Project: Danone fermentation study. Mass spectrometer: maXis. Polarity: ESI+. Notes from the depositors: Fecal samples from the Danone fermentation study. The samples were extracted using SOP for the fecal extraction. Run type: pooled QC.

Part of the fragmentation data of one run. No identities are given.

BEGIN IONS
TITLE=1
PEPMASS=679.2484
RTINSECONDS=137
147.033 3
337.107 40
338.107 11
339.105 3
365.135 100
366.140 15
367.721 3
474.438 3
572.681 4
640.991 3
END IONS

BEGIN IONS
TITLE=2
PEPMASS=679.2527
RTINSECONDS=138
279.003 6
337.107 59
338.112 11
339.116 5
365.136 100
366.144 15
431.482 4
544.385 5
616.039 5
633.187 4
END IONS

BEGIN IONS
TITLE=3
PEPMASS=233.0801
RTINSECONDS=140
105.030 6
137.057 8
188.012 8
197.016 26
199.026 11
215.019 8
218.067 16
221.981 5
230.993 8
233.081 100
END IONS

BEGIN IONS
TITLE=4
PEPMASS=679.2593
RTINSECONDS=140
337.073 5
337.106 40
338.115 9
346.393 3
365.136 100
366.139 24
367.145 5
461.989 4
499.885 4
582.975 3
END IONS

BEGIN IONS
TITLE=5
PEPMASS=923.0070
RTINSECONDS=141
245.938 12
247.932 11
248.916 14
321.935 8
453.955 8
545.953 10
565.962 25
677.973 34
789.993 61
923.014 100
END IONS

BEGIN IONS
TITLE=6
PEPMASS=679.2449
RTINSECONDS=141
337.015 7
337.108 55
338.112 8
341.245 4
365.136 100
366.138 16
442.895 4
478.021 5
511.042 5
511.840 4
END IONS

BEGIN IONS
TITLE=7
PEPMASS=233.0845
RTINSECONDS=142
105.031 33
143.100 26
172.954 25
190.108 26
204.047 39
209.071 100
215.024 47
218.068 29
END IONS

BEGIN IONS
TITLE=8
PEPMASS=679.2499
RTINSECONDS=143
194.022 3
266.955 3
337.105 54
338.109 10
339.113 5
365.137 100
366.143 17
367.142 6
544.905 3
600.064 3
END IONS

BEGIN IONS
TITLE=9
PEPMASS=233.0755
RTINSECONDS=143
105.034 14
113.967 5
143.039 6
160.997 6
193.923 10
193.989 6
197.001 10
199.924 6
226.936 10
233.078 100
END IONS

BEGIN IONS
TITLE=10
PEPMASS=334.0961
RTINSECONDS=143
105.032 8
124.855 3
149.059 100
150.065 7
151.074 3
197.010 3
276.022 3
282.915 2
313.059 2
334.095 16
END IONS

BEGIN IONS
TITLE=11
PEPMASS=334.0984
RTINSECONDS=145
105.035 10
149.059 100
150.063 14
169.091 4
197.012 5
215.023 7
231.955 4
309.961 5
321.060 5
334.095 17
END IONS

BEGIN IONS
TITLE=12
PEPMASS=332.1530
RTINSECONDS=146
105.034 13
106.019 3
113.134 5
149.059 100
150.063 19
243.037 3
261.246 4
271.026 3
284.927 4
320.071 6
END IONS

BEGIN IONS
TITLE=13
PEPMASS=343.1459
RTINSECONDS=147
105.032 36
149.061 5
163.076 100
164.079 24
197.010 5
214.936 4
262.882 5
273.078 5
284.065 4
315.880 4
END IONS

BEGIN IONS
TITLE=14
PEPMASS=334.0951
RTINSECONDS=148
105.035 12
113.133 4
149.059 100
150.063 15
151.093 3
192.883 3
254.910 4
282.946 4
326.802 3
334.098 15
END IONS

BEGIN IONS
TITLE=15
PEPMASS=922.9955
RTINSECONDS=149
247.932 19
250.909 14
321.928 20
433.943 19
545.962 15
565.962 31
677.974 98
678.993 16
789.988 100
790.984 34
END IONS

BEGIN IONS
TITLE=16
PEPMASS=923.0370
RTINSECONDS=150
247.936 20
319.936 15
321.933 22
453.951 21
545.959 15
565.960 28
677.977 54
678.973 15
789.990 100
790.990 18
END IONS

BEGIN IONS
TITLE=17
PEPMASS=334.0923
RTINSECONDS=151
105.037 6
130.139 3
149.060 100
150.062 24
197.016 5
258.226 5
301.066 3
302.963 4
308.973 4
310.990 5
END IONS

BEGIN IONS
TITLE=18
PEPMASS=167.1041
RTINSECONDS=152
84.960 15
84.984 7
117.073 7
124.085 6
125.986 14
133.052 6
152.030 7
153.851 9
162.009 8
167.103 100
END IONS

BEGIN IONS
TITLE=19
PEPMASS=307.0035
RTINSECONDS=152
95.087 7
149.060 7
163.072 7
166.047 9
218.999 8
232.048 7
237.956 11
286.053 8
305.156 10
307.005 100
END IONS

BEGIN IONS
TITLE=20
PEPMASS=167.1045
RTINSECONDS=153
84.960 32
85.946 6
88.002 9
108.046 7
125.970 7
125.984 10
162.009 5
167.103 100
END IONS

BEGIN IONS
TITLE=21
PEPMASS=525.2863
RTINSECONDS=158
172.952 10
215.026 8
339.104 10
370.013 16
396.353 10
490.094 9
497.815 9
507.005 9
523.164 10
525.288 100
END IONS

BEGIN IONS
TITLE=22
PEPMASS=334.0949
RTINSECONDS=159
79.014 6
105.032 21
106.038 6
149.059 100
150.062 19
185.997 5
217.092 5
318.711 6
320.875 5
334.094 43
END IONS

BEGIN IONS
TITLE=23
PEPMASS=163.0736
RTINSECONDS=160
77.036 9
84.956 7
105.033 33
136.928 6
139.056 10
163.076 100
END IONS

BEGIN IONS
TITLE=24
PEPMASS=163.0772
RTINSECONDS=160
84.959 7
105.001 10
105.034 43
119.013 9
119.046 8
120.980 9
139.984 11
140.031 8
160.075 8
163.075 100
END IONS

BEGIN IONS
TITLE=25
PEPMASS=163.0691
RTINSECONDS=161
89.060 20
90.978 30
104.990 45
105.034 100
122.031 29
139.960 41
148.039 43
END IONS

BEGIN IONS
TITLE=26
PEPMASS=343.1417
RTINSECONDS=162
105.035 46
116.997 4
145.061 4
149.059 6
163.075 100
164.077 26
206.982 5
222.943 4
323.113 5
341.279 6
END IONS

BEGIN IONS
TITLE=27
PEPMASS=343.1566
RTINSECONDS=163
91.056 5
105.033 21
143.011 4
163.078 100
164.077 24
224.069 5
275.092 7
286.864 6
295.995 6
341.263 4
END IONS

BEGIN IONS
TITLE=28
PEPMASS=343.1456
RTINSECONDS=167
75.031 5
105.012 5
105.034 15
163.076 100
164.080 20
169.098 4
239.004 5
240.104 5
281.134 4
336.841 4
END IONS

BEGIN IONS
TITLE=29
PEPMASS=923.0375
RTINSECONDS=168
247.935 27
299.925 15
319.934 17
321.929 41
453.945 15
543.964 16
565.961 40
677.978 90
678.988 13
789.990 100
END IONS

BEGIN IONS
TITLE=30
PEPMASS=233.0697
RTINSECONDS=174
105.036 100
161.977 29
168.944 24
196.947 49
197.008 31
208.982 36
209.024 48
209.069 24
215.024 36
221.954 29
END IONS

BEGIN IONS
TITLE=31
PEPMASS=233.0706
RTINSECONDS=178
105.034 100
130.031 18
136.934 25
160.973 28
168.949 22
193.989 22
197.020 22
209.063 29
210.071 21
218.063 25
END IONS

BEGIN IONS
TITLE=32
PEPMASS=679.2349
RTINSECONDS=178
105.038 5
337.103 53
338.105 18
365.133 100
366.143 26
398.971 3
458.817 4
502.528 4
544.622 6
593.411 4
END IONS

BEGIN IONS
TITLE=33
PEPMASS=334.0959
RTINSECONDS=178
77.037 5
149.059 100
150.060 13
160.081 4
179.001 5
193.997 4
203.049 5
209.805 5
215.021 8
334.100 35
END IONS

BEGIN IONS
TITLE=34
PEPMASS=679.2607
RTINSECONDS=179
297.126 5
337.107 54
338.104 21
339.114 4
365.024 5
365.135 100
366.138 27
468.509 5
612.302 4
622.992 4
END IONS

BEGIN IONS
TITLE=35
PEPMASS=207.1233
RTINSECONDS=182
105.031 24
106.033 7
107.038 7
148.089 15
163.073 5
165.112 19
193.993 6
197.006 7
204.055 9
207.126 100
END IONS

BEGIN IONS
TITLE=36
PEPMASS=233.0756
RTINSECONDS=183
105.031 14
168.076 8
189.042 8
199.104 9
209.058 21
213.097 12
215.025 9
215.130 9
222.026 10
233.077 100
END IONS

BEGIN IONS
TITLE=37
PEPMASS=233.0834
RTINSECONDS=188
179.003 72
197.012 100
204.946 51
215.021 23
END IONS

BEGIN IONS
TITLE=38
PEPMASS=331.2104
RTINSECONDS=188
84.963 4
105.032 10
149.059 100
150.063 9
151.066 6
249.059 4
255.125 4
312.100 4
329.191 4
331.209 62
END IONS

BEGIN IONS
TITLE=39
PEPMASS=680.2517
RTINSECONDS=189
336.354 4
337.105 50
338.105 11
365.138 100
366.139 15
367.140 8
406.862 4
414.906 4
485.086 4
540.356 4
END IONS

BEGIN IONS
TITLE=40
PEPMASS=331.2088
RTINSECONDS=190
105.035 3
149.059 100
150.066 6
151.066 2
163.022 2
268.909 3
278.146 2
329.142 2
329.194 14
331.209 93
END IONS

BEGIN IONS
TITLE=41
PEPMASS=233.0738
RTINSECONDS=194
105.021 7
125.079 9
139.079 9
160.985 8
164.081 7
179.000 17
191.066 8
202.912 10
209.066 9
233.077 100
END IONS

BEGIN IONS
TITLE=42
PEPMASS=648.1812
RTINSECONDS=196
333.063 100
334.065 29
335.063 39
336.064 5
337.106 63
338.109 12
339.108 3
END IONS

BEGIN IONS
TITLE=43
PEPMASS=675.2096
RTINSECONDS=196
333.062 36
334.062 8
337.100 3
365.076 4
365.136 100
366.143 21
END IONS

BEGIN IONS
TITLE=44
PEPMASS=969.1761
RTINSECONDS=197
311.082 19
333.059 20
349.027 10
355.042 43
367.038 11
385.048 65
386.044 14
659.103 100
660.103 21
661.102 17
END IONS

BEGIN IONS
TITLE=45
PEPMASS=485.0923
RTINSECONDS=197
156.012 7
156.077 24
173.076 10
311.081 100
312.084 19
349.029 7
367.039 16
385.051 56
386.043 9
387.056 10
END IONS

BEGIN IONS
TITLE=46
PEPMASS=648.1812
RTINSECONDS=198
333.063 72
334.067 14
335.059 10
337.105 100
338.107 15
END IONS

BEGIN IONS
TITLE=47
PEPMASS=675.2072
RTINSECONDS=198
333.060 37
334.021 4
334.065 5
335.076 3
337.105 21
365.082 6
365.137 100
366.139 23
385.043 3
467.458 4
END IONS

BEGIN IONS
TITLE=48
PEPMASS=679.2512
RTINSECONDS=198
333.068 8
337.104 48
338.105 28
339.109 4
365.135 100
366.141 17
367.145 4
368.047 5
425.794 4
657.045 4
END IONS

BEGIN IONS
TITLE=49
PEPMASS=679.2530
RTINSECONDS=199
337.074 8
337.107 56
338.107 16
363.176 5
363.683 6
365.136 100
366.143 35
368.105 7
490.495 5
538.818 5
END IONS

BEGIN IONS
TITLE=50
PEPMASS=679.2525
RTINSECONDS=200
333.062 6
337.105 85
338.105 5
365.136 100
366.137 24
367.137 5
431.050 4
569.801 4
601.573 4
648.847 4
END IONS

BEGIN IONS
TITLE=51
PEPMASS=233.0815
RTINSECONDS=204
77.037 42
105.032 41
178.041 44
180.004 41
197.013 92
204.137 58
206.768 56
209.064 97
215.027 100
221.059 55
END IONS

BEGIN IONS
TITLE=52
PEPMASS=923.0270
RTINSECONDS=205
245.932 20
247.932 37
319.937 20
320.917 18
321.929 50
453.943 25
543.960 27
565.962 29
677.970 64
789.985 100
END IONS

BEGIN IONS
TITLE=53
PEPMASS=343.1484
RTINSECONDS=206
85.104 5
87.045 5
105.034 32
149.058 10
163.075 100
164.080 12
210.908 4
244.841 5
298.069 6
316.073 6
END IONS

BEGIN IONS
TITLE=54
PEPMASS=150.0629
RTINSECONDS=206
105.034 85
109.102 12
150.062 100
END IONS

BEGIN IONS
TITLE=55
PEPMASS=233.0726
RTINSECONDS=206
105.035 35
157.115 33
162.956 52
184.969 42
190.950 30
209.067 100
209.998 37
210.060 46
215.024 70
218.070 56
END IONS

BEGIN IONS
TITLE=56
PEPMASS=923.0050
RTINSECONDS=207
245.934 11
247.935 19
319.933 13
321.929 18
433.943 13
453.950 14
565.959 15
677.975 33
789.992 53
923.013 100
END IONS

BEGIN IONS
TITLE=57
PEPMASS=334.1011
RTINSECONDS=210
105.033 15
148.885 4
149.060 100
150.063 31
247.816 8
304.090 5
307.975 4
311.972 5
330.840 5
334.100 34
END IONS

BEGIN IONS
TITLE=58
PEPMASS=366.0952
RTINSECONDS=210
190.964 100
196.935 78
230.863 68
233.023 55
233.177 55
306.869 92
332.895 70
339.222 80
340.020 65
359.257 65
END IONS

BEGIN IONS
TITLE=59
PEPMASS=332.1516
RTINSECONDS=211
95.028 4
105.036 7
149.060 100
150.062 13
179.008 3
181.044 3
197.009 5
283.752 4
295.920 4
319.035 4
END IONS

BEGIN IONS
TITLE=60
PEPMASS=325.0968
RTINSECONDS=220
105.035 9
156.011 17
162.948 11
170.092 11
171.115 14
195.049 9
274.046 10
301.019 15
309.205 11
325.098 100
END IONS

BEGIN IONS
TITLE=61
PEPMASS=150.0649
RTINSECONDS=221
105.007 8
105.034 100
106.038 11
128.020 9
137.051 10
150.062 76
END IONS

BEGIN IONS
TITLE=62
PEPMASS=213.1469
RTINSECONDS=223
84.960 8
143.993 6
149.099 7
150.067 7
151.052 9
155.056 8
162.007 13
168.957 7
191.018 7
213.146 100
END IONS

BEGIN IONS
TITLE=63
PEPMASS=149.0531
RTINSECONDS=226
105.017 15
105.035 100
106.030 17
115.983 12
END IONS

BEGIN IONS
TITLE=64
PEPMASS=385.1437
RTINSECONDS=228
123.079 7
196.973 9
198.106 37
200.118 25
204.039 7
214.096 32
215.097 7
323.058 8
383.249 8
385.147 100
END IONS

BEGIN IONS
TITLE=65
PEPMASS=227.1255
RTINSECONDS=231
95.049 9
97.002 9
105.032 15
181.956 7
185.098 6
185.190 9
191.071 5
209.192 8
216.064 9
227.126 100
END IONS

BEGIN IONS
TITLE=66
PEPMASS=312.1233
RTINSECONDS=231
109.100 5
149.060 100
158.910 5
184.077 14
212.071 5
240.105 23
248.941 5
251.927 4
284.093 13
312.125 68
END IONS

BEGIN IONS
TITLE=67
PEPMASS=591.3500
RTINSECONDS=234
117.069 6
158.147 2
191.085 7
204.091 4
206.110 2
218.109 2
233.132 20
278.190 100
279.148 3
279.192 16
END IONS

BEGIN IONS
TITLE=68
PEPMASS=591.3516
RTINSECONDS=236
117.069 2
178.079 5
191.080 3
192.091 2
204.107 3
233.134 13
234.136 4
278.191 100
279.192 20
507.054 3
END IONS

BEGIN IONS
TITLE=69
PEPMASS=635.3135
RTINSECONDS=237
105.034 7
170.082 7
234.128 6
278.190 100
279.194 13
280.196 6
284.090 7
312.123 39
592.431 8
633.322 5
END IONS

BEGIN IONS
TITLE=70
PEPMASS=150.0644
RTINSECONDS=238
105.031 100
105.055 15
107.024 12
120.046 11
132.003 12
143.001 8
150.063 56
END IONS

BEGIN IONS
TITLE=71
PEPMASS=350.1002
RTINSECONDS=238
159.054 7
193.934 6
197.016 5
250.941 5
259.707 6
287.109 8
335.016 5
348.113 10
348.264 9
350.100 100
END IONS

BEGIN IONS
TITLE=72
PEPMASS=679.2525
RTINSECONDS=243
155.085 4
249.987 8
337.102 55
337.209 5
338.106 9
358.006 5
365.133 100
366.135 20
384.915 4
618.000 5
END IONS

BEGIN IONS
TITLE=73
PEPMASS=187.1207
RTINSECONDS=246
81.069 10
98.991 8
105.030 7
119.973 7
145.104 6
145.952 9
154.948 7
163.114 11
170.974 7
187.122 100
END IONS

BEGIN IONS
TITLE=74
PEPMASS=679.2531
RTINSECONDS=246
256.125 6
282.043 7
296.058 6
337.105 95
338.107 9
365.135 100
366.137 27
464.008 7
499.458 6
506.438 7
END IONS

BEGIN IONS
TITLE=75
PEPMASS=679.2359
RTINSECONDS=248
337.107 50
338.106 20
365.136 100
366.098 4
366.144 10
367.148 4
407.046 3
524.607 3
542.216 3
588.485 3
END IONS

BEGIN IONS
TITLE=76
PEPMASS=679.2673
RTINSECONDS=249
196.083 4
281.022 4
316.788 4
337.104 35
338.105 17
338.849 6
365.138 100
366.140 22
367.143 6
509.554 6
END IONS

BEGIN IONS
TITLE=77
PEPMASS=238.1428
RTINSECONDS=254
101.076 7
105.035 9
116.996 8
136.110 14
145.986 8
163.076 10
178.123 55
191.053 9
195.934 11
238.146 100
END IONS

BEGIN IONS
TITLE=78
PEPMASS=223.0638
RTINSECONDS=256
81.069 20
105.037 28
118.922 19
120.914 19
163.965 23
170.976 26
175.058 16
191.000 32
209.009 36
223.067 100
END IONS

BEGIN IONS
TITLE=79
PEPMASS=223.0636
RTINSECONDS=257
105.041 18
170.955 24
180.005 18
182.933 19
197.008 25
204.019 24
209.016 31
213.065 19
213.979 18
223.060 100
END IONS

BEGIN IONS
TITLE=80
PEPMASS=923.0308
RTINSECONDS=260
229.921 16
247.933 11
250.911 21
321.930 21
453.948 16
565.965 27
677.917 11
677.975 66
678.983 16
789.992 100
END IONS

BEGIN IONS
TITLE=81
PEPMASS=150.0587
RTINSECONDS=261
90.904 23
91.057 19
105.034 100
106.038 40
146.032 27
146.971 24
END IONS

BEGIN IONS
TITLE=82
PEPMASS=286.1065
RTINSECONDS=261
184.113 31
186.118 7
197.019 9
212.104 19
213.105 13
244.915 6
268.094 100
269.099 13
283.983 7
286.105 11
END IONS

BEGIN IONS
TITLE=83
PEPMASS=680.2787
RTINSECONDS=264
300.021 4
337.102 39
338.108 12
365.068 5
365.136 100
366.137 21
397.088 4
404.414 4
592.037 5
606.003 4
END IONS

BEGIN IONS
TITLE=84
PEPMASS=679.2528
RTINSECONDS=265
244.869 4
337.105 29
338.107 5
338.127 7
365.136 100
366.140 21
367.147 6
413.388 6
438.530 5
573.960 4
END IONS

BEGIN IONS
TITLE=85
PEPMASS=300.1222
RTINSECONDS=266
161.096 4
184.113 24
209.156 3
212.102 8
268.042 4
268.098 100
269.061 4
269.098 25
270.101 3
286.110 6
END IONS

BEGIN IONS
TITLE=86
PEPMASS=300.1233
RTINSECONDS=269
154.066 4
168.076 3
171.118 3
184.113 15
212.109 3
268.095 100
269.095 21
286.107 6
287.106 3
300.124 10
END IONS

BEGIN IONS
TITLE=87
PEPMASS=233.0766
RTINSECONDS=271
105.033 7
105.069 8
168.944 7
178.990 7
192.112 6
193.121 9
197.011 12
209.066 7
215.024 15
233.078 100
END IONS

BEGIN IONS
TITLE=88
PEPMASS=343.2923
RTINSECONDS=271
105.034 24
136.929 5
151.038 5
163.076 100
164.078 14
240.234 44
242.072 6
256.091 5
325.214 6
343.297 6
END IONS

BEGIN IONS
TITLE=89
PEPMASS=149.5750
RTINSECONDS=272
95.082 17
105.034 100
105.141 32
106.034 17
138.933 12
148.025 13
END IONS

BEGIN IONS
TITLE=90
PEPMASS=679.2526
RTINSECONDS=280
308.874 3
332.151 5
332.903 4
337.103 44
338.115 10
365.136 100
366.145 14
367.145 5
435.854 4
540.107 4
END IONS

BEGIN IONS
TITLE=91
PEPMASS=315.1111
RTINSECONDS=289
105.034 3
149.059 100
150.063 12
184.113 3
185.114 3
212.106 4
268.097 31
269.100 11
270.105 3
286.106 7
END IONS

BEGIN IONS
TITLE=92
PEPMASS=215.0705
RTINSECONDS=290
113.966 12
184.113 52
190.048 13
200.026 10
204.064 58
206.064 35
206.979 13
210.068 11
212.105 31
215.072 100
END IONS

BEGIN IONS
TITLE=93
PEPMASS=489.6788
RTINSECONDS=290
184.112 10
268.097 49
269.100 9
298.076 11
316.085 17
328.102 21
333.113 19
334.097 18
342.118 55
489.679 100
END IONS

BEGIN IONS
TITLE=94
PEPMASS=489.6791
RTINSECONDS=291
268.097 39
269.100 7
298.076 9
314.086 7
316.086 13
328.102 21
333.113 21
334.097 14
342.118 58
489.679 100
END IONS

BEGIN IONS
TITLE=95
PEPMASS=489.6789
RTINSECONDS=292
184.112 8
268.097 45
298.075 8
314.087 8
316.085 15
328.102 21
333.113 18
334.097 17
342.117 60
489.679 100
END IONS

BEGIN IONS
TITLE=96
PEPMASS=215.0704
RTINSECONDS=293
98.987 5
162.092 4
184.112 22
185.141 5
204.064 24
206.063 4
211.244 5
212.107 11
213.069 10
215.070 100
END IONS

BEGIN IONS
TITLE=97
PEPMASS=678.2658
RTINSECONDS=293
336.120 100
337.123 17
338.119 2
365.135 11
END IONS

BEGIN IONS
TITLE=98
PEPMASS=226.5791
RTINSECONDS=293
105.036 16
113.962 19
197.223 13
200.033 15
204.063 39
206.076 16
212.106 33
214.051 29
215.071 100
224.075 33
END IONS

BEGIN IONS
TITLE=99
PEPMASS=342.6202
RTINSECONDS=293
105.033 23
163.074 100
164.079 26
212.110 10
268.097 42
269.097 8
314.061 12
328.097 9
333.118 20
334.098 9
END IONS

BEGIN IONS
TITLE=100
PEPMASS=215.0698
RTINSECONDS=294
139.029 11
159.997 7
172.953 22
181.980 8
184.111 15
184.224 9
212.108 8
213.071 9
213.107 22
215.071 100
END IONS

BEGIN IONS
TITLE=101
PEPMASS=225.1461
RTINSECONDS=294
120.977 29
156.080 48
184.103 29
201.965 38
204.066 100
206.061 43
212.108 65
214.050 94
215.071 44
225.147 69
END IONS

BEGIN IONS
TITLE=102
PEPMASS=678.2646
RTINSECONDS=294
336.121 100
337.121 25
338.124 3
365.134 16
END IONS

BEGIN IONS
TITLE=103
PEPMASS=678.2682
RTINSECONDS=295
268.106 2
336.072 4
336.120 100
337.122 22
338.116 3
365.137 23
366.159 2
431.012 2
599.259 3
END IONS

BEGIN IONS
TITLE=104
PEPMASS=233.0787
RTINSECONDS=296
105.035 10
149.069 8
178.984 8
179.838 13
198.002 8
209.067 9
212.112 10
228.914 10
231.079 10
233.079 100
END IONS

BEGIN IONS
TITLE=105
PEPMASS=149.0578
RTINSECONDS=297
105.035 13
121.063 3
133.063 3
136.930 2
149.059 100
END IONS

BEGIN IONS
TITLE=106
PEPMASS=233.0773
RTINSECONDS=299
132.979 7
136.930 6
147.110 11
153.017 7
163.020 6
168.951 9
170.902 7
193.932 5
197.015 12
233.077 100
END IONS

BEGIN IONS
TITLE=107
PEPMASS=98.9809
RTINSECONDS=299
80.970 5
87.001 8
96.009 11
96.993 7
97.029 5
98.984 100
END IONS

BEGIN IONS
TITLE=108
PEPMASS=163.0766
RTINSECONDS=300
100.989 6
104.997 6
105.033 51
136.921 6
139.039 8
149.079 10
163.075 100
END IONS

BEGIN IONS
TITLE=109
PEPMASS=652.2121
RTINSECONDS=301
217.081 2
265.152 2
336.119 28
337.104 100
338.108 21
518.947 3
552.729 2
END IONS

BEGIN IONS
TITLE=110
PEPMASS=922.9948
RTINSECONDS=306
247.934 43
250.910 15
321.927 32
342.919 16
451.952 26
565.968 31
658.972 20
677.973 79
678.988 19
789.978 100
END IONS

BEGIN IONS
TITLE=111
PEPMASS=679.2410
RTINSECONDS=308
105.034 6
337.108 43
338.109 13
361.834 5
365.081 4
365.137 100
366.139 10
540.416 5
614.864 5
623.911 4
END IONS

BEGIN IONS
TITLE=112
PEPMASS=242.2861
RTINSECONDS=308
77.039 11
114.956 9
142.950 7
151.971 6
174.881 8
190.959 7
195.971 8
223.167 8
238.901 9
242.285 100
END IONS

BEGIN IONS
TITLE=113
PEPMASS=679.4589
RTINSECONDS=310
232.090 5
337.070 5
337.106 56
338.112 12
365.136 100
366.135 18
367.146 5
536.075 6
635.972 6
679.453 55
END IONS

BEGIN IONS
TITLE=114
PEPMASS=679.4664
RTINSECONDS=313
274.851 4
286.832 4
329.072 4
337.105 28
338.114 10
365.081 8
365.137 100
366.142 36
417.085 4
679.468 27
END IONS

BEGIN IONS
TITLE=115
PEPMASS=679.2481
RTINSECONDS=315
184.168 9
229.974 6
336.122 9
337.104 60
338.114 14
365.138 100
365.971 10
366.136 15
564.602 6
618.167 6
END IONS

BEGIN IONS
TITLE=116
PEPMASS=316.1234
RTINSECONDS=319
105.033 13
149.059 100
150.061 12
222.944 2
268.099 4
END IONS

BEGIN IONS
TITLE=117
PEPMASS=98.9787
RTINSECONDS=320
80.972 26
96.009 100
END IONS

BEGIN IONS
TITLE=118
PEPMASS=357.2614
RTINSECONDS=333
105.036 6
154.937 5
206.904 8
284.984 7
297.179 5
322.935 6
326.899 7
348.211 7
355.277 20
357.261 100
END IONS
